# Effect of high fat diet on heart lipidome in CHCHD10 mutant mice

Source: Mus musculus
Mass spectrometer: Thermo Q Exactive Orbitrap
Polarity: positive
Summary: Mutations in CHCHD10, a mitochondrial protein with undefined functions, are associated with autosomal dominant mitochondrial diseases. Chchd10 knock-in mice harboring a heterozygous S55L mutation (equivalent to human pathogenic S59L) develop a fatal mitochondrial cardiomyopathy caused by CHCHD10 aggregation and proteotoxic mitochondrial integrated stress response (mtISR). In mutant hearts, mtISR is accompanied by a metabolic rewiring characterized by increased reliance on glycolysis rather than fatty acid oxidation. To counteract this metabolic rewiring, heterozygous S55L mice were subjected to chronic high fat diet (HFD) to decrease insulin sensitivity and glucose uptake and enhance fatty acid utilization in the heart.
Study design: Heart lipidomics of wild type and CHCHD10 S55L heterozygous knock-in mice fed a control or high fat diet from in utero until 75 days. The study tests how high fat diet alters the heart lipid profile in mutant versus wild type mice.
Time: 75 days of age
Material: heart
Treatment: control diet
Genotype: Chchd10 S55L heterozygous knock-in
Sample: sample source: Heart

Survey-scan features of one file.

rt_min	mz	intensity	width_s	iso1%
21.33	1167.780	1.3e6	11	60
21.33	1189.762	1.1e6	11	46
21.33	797.587	1.0e6	6	-
21.33	1184.807	1.0e6	12	69
21.33	778.574	9.9e5	6	-
21.33	835.603	6.4e5	6	-
21.33	677.547	5.1e5	7	-
21.33	806.567	5.0e5	14	-
21.33	766.535	4.9e5	16	-
21.33	708.497	4.9e5	8	-
21.33	766.578	4.8e5	33	-
21.33	566.551	4.2e5	6	-
21.33	796.620	4.2e5	6	-
21.33	773.589	3.8e5	14	-
21.33	790.535	3.6e5	17	-
21.35	912.706	3.5e6	9	66
21.35	655.565	1.6e6	9	62
21.35	895.679	1.1e6	8	77
21.35	654.602	1.1e6	12	-
21.35	798.633	7.9e5	7	-
21.35	579.582	7.6e5	7	-
21.35	666.583	5.3e5	6	-
21.35	832.618	3.9e5	14	-
21.35	269.226	3.5e5	5	-
21.37	646.576	5.0e6	9	46
21.37	651.531	2.4e6	9	-
21.37	725.396	1.9e6	8	30
21.37	918.697	1.4e6	9	54
21.37	672.591	1.1e6	9	66
21.37	917.662	7.3e5	9	-
21.37	311.258	7.0e5	9	-
21.37	535.508	5.5e5	9	-
21.37	265.252	5.1e5	7	-
21.37	676.473	3.2e5	13	-
21.39	856.678	2.9e6	11	67
21.39	680.618	1.4e6	18	46
21.39	388.342	8.3e5	188	-
21.39	686.503	7.2e5	11	-
21.39	620.560	6.6e5	9	-
21.39	612.489	5.6e5	7	-
21.39	694.634	5.3e5	9	-
21.39	679.480	4.0e5	8	-
21.39	831.607	3.3e5	7	-
21.39	676.999	3.0e5	35	-
21.41	852.683	6.5e5	12	84
21.41	662.503	6.4e5	18	-
21.41	712.608	5.4e5	19	56
21.43	711.514	9.0e5	11	-
21.43	702.489	8.6e5	13	49
21.43	655.606	3.8e5	11	-
21.43	709.538	3.8e5	9	-
21.43	675.468	3.3e5	7	-
21.43	734.513	3.2e5	8	-
21.43	705.496	2.8e5	11	-
21.45	704.582	4.0e6	13	52
21.45	728.504	1.1e6	13	56
21.45	553.390	4.6e5	41	-
21.45	850.630	4.2e5	7	40
21.45	701.485	3.8e5	8	-
21.47	700.587	4.6e5	7	-
21.47	649.515	4.3e5	7	-
21.47	1070.327	3.3e5	8	92
21.47	582.581	2.9e5	6	-
21.49	670.546	3.1e6	10	26
21.49	746.607	1.7e6	8	62
21.49	644.559	1.7e6	8	30
21.49	1193.796	1.6e6	21	76
21.49	996.732	1.5e6	9	67
21.49	387.289	1.3e6	16	27
21.49	683.523	4.6e5	9	-
21.49	1185.070	4.4e5	6	66
21.51	367.320	1.1e6	9	-
21.51	810.637	9.5e5	9	68
21.51	834.637	5.7e5	8	-
21.51	701.542	4.9e5	9	-
21.51	552.572	4.9e5	7	51
21.51	772.657	4.3e5	12	-
21.51	641.553	3.6e5	15	-
21.51	956.740	3.4e5	6	-
21.51	595.635	3.2e5	7	-
21.51	687.521	2.7e5	5	-
21.51	753.571	2.7e5	7	-
21.53	695.702	4.6e6	9	57
21.53	681.686	4.2e6	8	45
21.53	632.538	4.1e6	10	50
21.53	1188.156	4.0e6	7	87
21.53	747.733	2.9e6	10	51
21.53	638.617	2.7e6	9	39
21.53	974.750	2.6e6	8	66
21.53	733.717	2.6e6	9	45
21.53	558.561	2.5e6	8	42
21.53	684.569	2.4e6	12	43
21.53	746.641	1.6e6	13	50
21.53	647.560	1.6e6	10	-
21.53	652.635	1.5e6	9	51
21.53	578.659	1.1e6	9	49
21.53	264.268	8.6e5	8	-
21.53	704.665	7.5e5	13	62
21.53	365.305	6.0e5	12	-
21.53	920.709	5.0e5	15	73
